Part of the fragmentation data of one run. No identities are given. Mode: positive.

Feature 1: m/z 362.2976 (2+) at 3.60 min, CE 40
362.2971,100
312.2523,47
283.2626,40
202.1072,32
102.0917,31
340.3202,29
81.0704,23
123.1169,22
57.0707,18
84.0815,15
85.0654,15
145.0493,14
58.0659,13
312.7538,12
91.0545,10
120.0887,10
140.1434,9
119.0855,9
302.1968,8
67.0549,7
583.4680,7
60.0816,6

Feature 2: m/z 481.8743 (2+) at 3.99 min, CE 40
481.8724,100
283.2622,25
340.3205,24
81.0704,23
202.1071,22
102.0916,21
123.1169,19
84.0814,16
140.1431,12
145.0495,11
541.3460,10
95.0861,5
258.1697,3
67.0548,3
68.5384,3
89.0601,3
171.1247,2
341.2419,2
341.3244,2
284.1855,2
283.1759,2
79.0546,2

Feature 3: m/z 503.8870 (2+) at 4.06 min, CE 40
102.0917,100
503.8854,94
340.3202,29
283.2623,28
84.0813,22
123.1169,20
81.0705,19
202.1068,17
585.3716,10
823.6030,8
145.0493,8
95.0858,5
128.1071,5
88.1125,4
284.1864,3
341.3247,3
824.6021,3
99.0442,2
79.0547,2
284.2657,2

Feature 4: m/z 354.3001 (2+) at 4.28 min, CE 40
354.2994,100
58.0660,65
103.0757,49
311.2933,39
258.1694,32
123.1168,31
81.0706,29
102.0918,23
368.3517,20
59.0501,16
84.0812,12
57.0706,9
140.1428,8
95.0859,7
87.0444,7
88.1125,7
397.3052,6
62.0608,6
212.1636,5
96.5878,5
71.0861,5
312.2960,4

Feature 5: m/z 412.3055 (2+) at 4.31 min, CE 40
412.3046,100
202.1072,49
145.0494,36
283.2615,34
81.0704,32
340.3202,32
123.1168,28
102.0917,27
84.0813,17
88.1129,9
99.0445,8
402.2091,7
95.0859,6
540.4282,6
58.0658,5
102.1280,5
289.0892,4
177.4413,4
62.0609,4
469.4281,4
221.7736,4
763.2466,4

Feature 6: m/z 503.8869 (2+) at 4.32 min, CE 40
503.8854,100
340.3202,23
283.2623,22
84.0813,21
102.0917,20
202.1070,20
81.0705,17
123.1169,17
145.0493,10
585.3730,7
184.1693,7
453.8411,7
284.1852,6
285.1801,4
85.0653,4
95.0859,3
454.3415,3
353.2920,2
88.1124,2
128.1071,2
341.3231,2
99.0446,2

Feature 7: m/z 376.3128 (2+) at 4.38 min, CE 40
102.0917,100
376.3127,96
311.2932,33
123.1168,30
81.0704,24
368.3515,23
84.0813,17
302.1958,14
62.0609,10
568.4560,7
58.0658,7
57.0706,6
67.0548,6
88.1124,5
95.0859,5
128.1069,5
369.3557,4
60.0816,4
71.0861,3
441.3289,3
234.1763,2
312.2954,2

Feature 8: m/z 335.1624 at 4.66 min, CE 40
312.9218,100
149.1394,94

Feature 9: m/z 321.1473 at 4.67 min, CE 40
171.1377,100
97.1153,82
109.1013,79
83.0225,79
69.9717,72

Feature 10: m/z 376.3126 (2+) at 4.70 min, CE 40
376.3130,100
311.2937,49
326.2689,49
202.1070,39
102.0915,29
368.3505,26
81.0704,23
123.1166,23
57.0707,22
58.0660,18
84.0813,17
88.1126,17
85.0654,14
145.0497,14
60.0816,14
95.0859,10
302.1950,10
140.1433,10
326.7698,10
611.4998,9
67.0548,7
162.0761,7

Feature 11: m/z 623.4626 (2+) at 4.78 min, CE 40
623.4672,100
123.1169,26
202.1071,25
340.3206,21
102.0918,20
283.2624,19
91.0547,19
95.0860,15
145.0495,14
140.1432,12
93.0703,9
495.3386,9
105.0699,8
312.7107,7
131.0846,6
117.0693,6
119.0849,5
341.2393,5
109.1007,5
129.0690,4
258.1671,4
541.3412,4

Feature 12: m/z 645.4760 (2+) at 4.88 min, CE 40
645.4767,100
102.0917,70
340.3203,20
283.2623,20
123.1169,18
202.1077,8
284.1856,6
285.1818,5
1106.7714,5
868.5454,5
95.0861,5
145.0494,4
128.1074,4
494.8818,3
91.0547,3
166.1593,2
278.1225,2
93.0702,2
284.2653,2
103.0948,2
610.5035,2
235.3285,2

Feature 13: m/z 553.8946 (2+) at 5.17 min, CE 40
553.8932,100
202.1071,84
145.0493,62
102.0917,44
340.3194,41
84.0812,37
283.2618,32
81.0705,28
123.1170,26
823.6016,16
99.0444,11
685.3906,10
284.1833,7
101.0234,7
88.1127,6
95.0860,6
79.0550,5
597.8671,5
890.8905,4
228.1224,4
681.7343,4
203.1097,4

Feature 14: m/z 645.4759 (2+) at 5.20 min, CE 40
645.4752,100
340.3195,24
102.0917,21
283.2625,20
202.1070,16
123.1168,16
184.1694,9
145.0492,8
285.1807,7
284.1853,6
595.4277,4
868.5452,4
166.1590,4
494.8813,3
128.1070,2
245.1498,2
110.0966,2
341.3225,2
95.0862,2
495.3803,2
284.2647,2
126.0549,2

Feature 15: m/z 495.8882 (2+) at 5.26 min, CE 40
495.8881,100
202.1072,22
368.3524,22
102.0918,22
123.1169,21
81.0704,21
311.2935,19
84.0813,16
140.1432,12
145.0494,10
541.3467,7
95.0859,4
341.2418,4
79.0549,2
851.6293,2
284.1844,2
353.7531,2
228.1233,2
184.0730,2
101.0239,2
89.0607,2
516.1252,2

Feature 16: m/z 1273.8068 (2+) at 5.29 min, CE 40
1273.8103,100
184.0731,42
550.3282,30
502.3277,19
1133.6802,12
830.5681,9
1997.2902,8
647.5085,6
198.0883,5
950.5596,4
1070.5518,4
551.3316,4
1069.5579,4
859.0187,3
1167.7471,3
1244.8116,3
1096.5784,3
664.1871,2
2044.2966,2
1109.6862,2
363.9864,2
1133.1852,2

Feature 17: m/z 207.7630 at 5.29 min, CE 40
149.0599,100
178.8052,75
97.0141,62

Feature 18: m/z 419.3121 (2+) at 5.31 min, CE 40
419.3122,100
216.1226,49
283.2625,42
123.1169,39
81.0704,38
102.0916,37
340.3198,31
312.2534,22
159.0656,21
84.0812,17
99.0444,13
115.0392,12
149.0233,11
416.2263,11
540.4232,10
85.1018,10
202.1070,8
71.0862,8
67.0550,8
95.0860,7
145.0490,6
242.1392,6

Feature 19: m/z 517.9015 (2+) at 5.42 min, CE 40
102.0917,100
517.9012,73
368.3516,27
84.0813,26
81.0704,25
311.2937,22
123.1169,19
202.1069,14
851.6263,9
585.3774,7
145.0493,6
128.1069,6
95.0858,4
369.3549,3
284.1866,2
312.2973,2

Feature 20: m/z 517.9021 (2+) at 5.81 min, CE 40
517.9011,100
84.0813,36
102.0917,35
311.2938,30
202.1070,26
368.3509,26
123.1169,26
81.0705,23
145.0493,18
467.8578,11
184.1697,10
284.1849,9
585.3729,7
285.1807,5
312.2972,5
85.0651,5
88.1124,5
95.0859,4
128.1071,4
245.1492,3
228.1238,3
468.3575,3

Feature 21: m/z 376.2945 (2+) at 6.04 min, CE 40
376.2939,100
130.0862,82
123.1171,41
340.3209,36
73.0292,36
283.2624,35
81.0706,32
102.0919,25
540.4232,13
84.0811,13
95.0858,9
58.0658,8
88.1125,7
330.1899,6
60.0815,6
71.0861,5
90.0550,5
284.2648,5
67.0548,5
57.0707,4
131.0898,4
347.2659,4

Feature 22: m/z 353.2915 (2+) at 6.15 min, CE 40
312.2524,100
202.1070,35
283.2630,35
312.7523,24
102.0915,21
145.0493,21
58.0658,16
84.0812,16
123.1169,15
81.0703,13
57.0707,9
140.1434,8
99.0444,7
69.0706,6
340.3230,6
109.1011,5
82.2811,5
95.0859,5
259.5548,5
609.1808,5
77.5082,5
304.3555,5

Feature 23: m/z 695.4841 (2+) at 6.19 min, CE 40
695.4841,100
202.1069,47
145.0492,30
340.3198,22
102.0917,19
283.2626,18
123.1168,12
99.0444,5
1106.7699,4
228.1233,4
968.5582,4
284.1856,3
485.2831,2
366.3375,2
101.0237,2
284.2665,2
203.1111,2
874.5393,2
425.7712,2
636.4636,2
987.1540,2
150.0508,2

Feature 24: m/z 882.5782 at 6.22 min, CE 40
184.0730,100
86.0969,28
124.9998,21
98.9845,4
71.0736,4
104.1072,2

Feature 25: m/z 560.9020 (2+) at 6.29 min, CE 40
560.9015,100
84.0813,35
340.3202,34
216.1226,32
102.0917,31
123.1170,30
283.2623,30
81.0705,23
202.1076,19
99.0445,17
453.8414,14
159.0651,13
699.4046,10
145.0491,8
823.5958,7
96.5886,7
284.1867,7
115.0393,6
285.1805,6
934.1862,4
377.2280,3
344.7198,3

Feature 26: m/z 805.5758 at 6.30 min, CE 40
449.2598,100
475.3772,94
469.0190,94
73.9654,91
120.8593,86
93.9534,81

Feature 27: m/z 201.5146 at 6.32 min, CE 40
54.1893,100
199.5378,93
145.2583,93
54.6076,86
71.6719,85
89.7758,79
97.9581,77
59.6257,76
109.2472,75

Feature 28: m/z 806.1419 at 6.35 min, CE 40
184.0730,100
86.0970,26
124.9998,19
60.0816,5
98.9845,4
71.0737,3

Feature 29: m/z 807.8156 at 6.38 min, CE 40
184.0730,100
86.0970,24
124.9998,17
185.0765,12
60.0816,5
98.9845,3
71.0737,3
87.1002,3

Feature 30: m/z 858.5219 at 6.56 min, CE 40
184.0731,100
86.0970,27
207.9978,21
124.9999,21
120.9663,6
673.5170,6
71.0737,5
60.0816,5
98.9845,4

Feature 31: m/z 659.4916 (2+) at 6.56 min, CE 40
659.4915,100
102.0917,74
368.3514,22
311.2933,20
202.1071,15
123.1169,15
145.0498,8
284.1852,5
128.1073,5
868.5460,4
1134.7964,4
95.0863,3
103.0951,2
285.1809,2
313.2729,2
369.3580,2
1135.8149,2
314.2749,2
99.0443,2
651.5338,2
624.5078,2
166.1590,2

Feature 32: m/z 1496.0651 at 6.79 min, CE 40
184.0731,100
732.5535,41
124.9999,22
104.1072,2

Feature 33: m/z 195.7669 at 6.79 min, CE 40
68.3513,100
58.8606,22
50.2097,20
51.3123,20

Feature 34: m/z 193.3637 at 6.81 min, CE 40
126.9059,100
96.2058,90
189.5968,86
62.6174,80
56.0634,77
163.9727,75

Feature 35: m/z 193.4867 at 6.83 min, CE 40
111.9236,100
109.8609,95
115.7410,91
86.3436,80
87.5695,80

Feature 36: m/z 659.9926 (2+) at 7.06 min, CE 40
659.9927,100
368.3508,24
102.0916,20
202.1069,19
311.2934,17
123.1170,13
184.1691,10
145.0495,9
509.3973,6
285.1819,5
369.3553,5
312.2980,5
314.2768,3
868.5489,3
128.1075,3
508.8999,3
869.5385,3
166.1585,2
284.1833,2
95.0863,2
203.1098,2
374.2194,2

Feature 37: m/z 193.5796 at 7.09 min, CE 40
135.0438,100
58.0658,36
91.0549,19
95.0857,17

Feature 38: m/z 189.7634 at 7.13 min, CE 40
69.0523,100
149.0237,60
69.0490,60
98.9633,51

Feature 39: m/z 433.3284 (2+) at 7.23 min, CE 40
433.3285,100
326.2669,65
311.2937,55
216.1225,47
123.1169,41
81.0703,40
102.0915,36
368.3505,29
84.0811,28
202.1067,27
159.0654,26
99.0444,23
96.5886,18
568.4548,14
115.0392,11
416.2246,11
85.1018,11
331.0925,10
122.7589,10
151.7451,9
83.0981,9
69.6474,9

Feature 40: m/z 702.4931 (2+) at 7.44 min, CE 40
184.0730,100
702.4912,45
102.0916,28
340.3204,26
283.2626,25
216.1227,24
202.1070,21
123.1169,19
124.9997,14
159.0648,12
145.0495,12
99.0442,10
341.3231,8
285.1822,7
284.2664,7
284.1860,6
166.1587,6
595.9356,6
1107.7736,6
115.0394,5
298.2002,4
982.5735,4

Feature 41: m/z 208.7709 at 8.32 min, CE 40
101.3257,100
68.3928,92
59.0273,87
74.5315,86
56.7096,83
60.9256,82
77.9088,81

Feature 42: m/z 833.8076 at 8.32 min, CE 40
184.0730,100
86.0969,26
124.9998,19
60.0816,5
98.9845,4
71.0736,4

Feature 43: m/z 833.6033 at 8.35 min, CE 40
184.0730,100
86.0970,54
392.8282,49
441.7990,49

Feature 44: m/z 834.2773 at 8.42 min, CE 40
184.0730,100
86.0969,26
124.9998,19
60.0816,5
98.9845,4
71.0736,3

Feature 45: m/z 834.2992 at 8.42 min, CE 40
184.0730,100
86.0970,26
124.9998,19
60.0816,5
71.0737,4
98.9845,4

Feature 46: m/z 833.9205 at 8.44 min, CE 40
184.0730,100
86.0969,25
124.9998,17
60.0816,4
98.9845,3
71.0736,3

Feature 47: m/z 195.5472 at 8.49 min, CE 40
89.0601,100
121.1008,46
66.9389,31

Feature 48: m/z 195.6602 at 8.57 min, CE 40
178.1232,100
52.9608,87
52.0500,70

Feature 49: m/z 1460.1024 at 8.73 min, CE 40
184.0730,100
760.5838,41
124.9998,23

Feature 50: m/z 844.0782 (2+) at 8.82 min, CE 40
844.0744,100
340.3198,24
202.1069,21
283.2621,20
216.1226,17
123.1168,16
184.0728,16
145.0485,9
285.1800,7
159.0645,7
658.5767,6
737.0260,6
1389.9453,6
284.1840,5
228.1222,4
982.5677,4
1397.4180,3
1265.7574,3
227.1377,3
166.1577,3
298.1980,2
203.1109,2

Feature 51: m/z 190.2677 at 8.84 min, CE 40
149.0243,100
101.0602,98
162.8549,81
102.0917,78

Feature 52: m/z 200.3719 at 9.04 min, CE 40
152.8835,100
128.9741,83
55.2745,75

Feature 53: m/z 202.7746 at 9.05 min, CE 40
112.1127,100
65.1054,96
53.5314,95
114.1257,94
104.1337,88

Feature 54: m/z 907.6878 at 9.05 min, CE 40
116.1435,100
74.0971,16
651.5351,8

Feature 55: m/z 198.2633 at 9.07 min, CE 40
123.0807,100
162.1261,42
55.0848,37

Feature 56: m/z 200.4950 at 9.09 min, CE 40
70.0619,100
70.2524,86
66.0603,82
142.6284,75
72.8438,74
62.2669,73
107.3492,72
133.3385,71
70.9698,70
54.2959,68

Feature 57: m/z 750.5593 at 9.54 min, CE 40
88.1126,100

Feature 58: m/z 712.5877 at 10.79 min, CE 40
88.1125,100
281.1221,41
550.4424,39
495.3185,37
184.9203,35
111.8599,35
211.0789,31
135.1021,31
82.9473,31
147.0604,31

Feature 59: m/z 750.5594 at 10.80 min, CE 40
88.1126,100
184.0730,3

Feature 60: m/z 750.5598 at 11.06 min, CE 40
88.1126,100

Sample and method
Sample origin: Mus musculus
MS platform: Thermo Q Exactive Plus Orbitrap
Study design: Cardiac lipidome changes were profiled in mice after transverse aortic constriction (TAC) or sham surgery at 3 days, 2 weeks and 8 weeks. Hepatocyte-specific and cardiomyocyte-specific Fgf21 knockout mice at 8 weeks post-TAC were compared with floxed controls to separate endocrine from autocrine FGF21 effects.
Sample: treatment: transverse aortic constriction; method: positive ion mode, reversed phase C18; time: 2 weeks post-surgery; genotype: Fgf21 floxed control (wild type); material: heart
Data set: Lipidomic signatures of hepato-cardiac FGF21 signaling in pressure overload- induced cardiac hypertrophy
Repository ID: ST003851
